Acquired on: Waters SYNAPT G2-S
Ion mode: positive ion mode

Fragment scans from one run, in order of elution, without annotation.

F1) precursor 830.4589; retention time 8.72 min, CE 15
m/z (Th) | Relative
70.065 | 76
84.080 | 60
86.096 | 99
110.071 | 67
120.079 | 76
129.103 | 95
226.115 | 61
623.353 | 56
627.563 | 60
633.717 | 100
764.083 | 82
769.340 | 76
770.580 | 61
785.582 | 66
802.065 | 57
802.523 | 57
812.772 | 59
816.642 | 76

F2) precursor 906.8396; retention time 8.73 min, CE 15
m/z (Th) | Relative
120.080 | 53
129.103 | 54
136.076 | 50
175.210 | 100
253.987 | 50
584.904 | 56
741.105 | 65
759.542 | 55
802.889 | 52
829.092 | 77
833.379 | 67
834.740 | 48
848.180 | 54
885.090 | 74
886.472 | 64
899.857 | 63
900.220 | 62
904.164 | 70

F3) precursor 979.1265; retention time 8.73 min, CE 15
m/z (Th) | Relative
785.611 | 72
866.367 | 88
883.625 | 68
911.922 | 72
914.725 | 75
916.548 | 75
918.144 | 76
936.646 | 73
936.851 | 59
938.442 | 100
961.991 | 60
963.795 | 86
964.863 | 60
967.430 | 68
969.283 | 62
973.935 | 61
977.237 | 62
977.428 | 67

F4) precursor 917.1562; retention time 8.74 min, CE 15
m/z (Th) | Relative
65.099 | 50
271.323 | 67
375.433 | 78
480.901 | 100
807.256 | 65
837.828 | 75
854.421 | 76
858.411 | 60
859.539 | 64
871.143 | 57
871.485 | 48
882.245 | 70
892.807 | 69
900.181 | 77
906.339 | 62
907.132 | 49
907.422 | 75
912.670 | 59

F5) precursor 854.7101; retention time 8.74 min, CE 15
m/z (Th) | Relative
86.096 | 82
120.082 | 84
129.102 | 70
324.246 | 88
602.143 | 57
700.359 | 100
711.254 | 67
739.375 | 62
768.700 | 91
824.406 | 61
827.326 | 84
830.804 | 82
832.599 | 60
844.000 | 68
845.676 | 54
846.269 | 70
846.704 | 63
852.054 | 67

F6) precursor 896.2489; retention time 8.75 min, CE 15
m/z (Th) | Relative
84.082 | 44
120.080 | 41
777.808 | 70
780.340 | 37
784.742 | 63
794.751 | 44
796.930 | 87
817.783 | 67
823.349 | 68
841.934 | 54
851.987 | 38
856.737 | 41
858.899 | 60
874.870 | 73
881.091 | 46
881.687 | 39
882.862 | 77
883.089 | 100

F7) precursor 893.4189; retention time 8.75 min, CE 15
m/z (Th) | Relative
86.095 | 45
120.081 | 73
129.103 | 44
675.855 | 50
769.862 | 47
778.042 | 53
782.058 | 49
806.578 | 88
824.496 | 63
834.498 | 83
863.322 | 54
867.557 | 46
881.768 | 43
882.270 | 100
882.426 | 44
889.909 | 46
891.461 | 45
891.805 | 45

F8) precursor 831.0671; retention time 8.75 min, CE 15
m/z (Th) | Relative
70.066 | 66
84.080 | 48
86.097 | 56
120.081 | 66
136.075 | 52
710.879 | 43
727.587 | 63
745.902 | 85
763.707 | 49
774.112 | 100
780.254 | 65
780.563 | 49
787.158 | 80
800.225 | 71
808.124 | 42
811.311 | 45
823.128 | 66
828.915 | 46

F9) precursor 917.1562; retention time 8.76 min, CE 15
m/z (Th) | Relative
86.096 | 88
120.081 | 68
129.102 | 67
798.732 | 71
810.334 | 91
855.848 | 67
857.185 | 66
861.204 | 96
862.019 | 90
882.725 | 74
894.591 | 67
900.129 | 67
901.715 | 70
904.863 | 67
904.902 | 100
907.588 | 100
914.804 | 90
915.578 | 72

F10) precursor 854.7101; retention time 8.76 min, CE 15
m/z (Th) | Relative
70.065 | 68
86.097 | 61
120.080 | 75
129.102 | 83
136.076 | 62
746.242 | 77
746.710 | 61
780.083 | 91
789.031 | 72
792.653 | 53
800.812 | 78
833.760 | 100
835.869 | 77
836.566 | 53
842.937 | 59
844.170 | 82
847.875 | 94
852.977 | 55

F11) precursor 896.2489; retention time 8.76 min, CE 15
m/z (Th) | Relative
84.081 | 61
86.097 | 41
120.079 | 42
129.102 | 100
767.317 | 43
801.681 | 42
821.938 | 40
839.572 | 51
850.673 | 45
856.686 | 44
864.446 | 53
870.991 | 71
874.976 | 63
878.470 | 64
881.402 | 47
884.963 | 83
887.547 | 83
891.050 | 40

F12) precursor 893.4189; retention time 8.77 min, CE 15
m/z (Th) | Relative
70.066 | 62
86.097 | 80
120.080 | 100
129.102 | 98
718.135 | 85
772.362 | 56
816.810 | 75
822.565 | 61
862.670 | 64
866.466 | 56
876.565 | 64
878.536 | 73
880.548 | 79
882.149 | 61
883.532 | 72
890.690 | 60
891.011 | 64
891.781 | 68
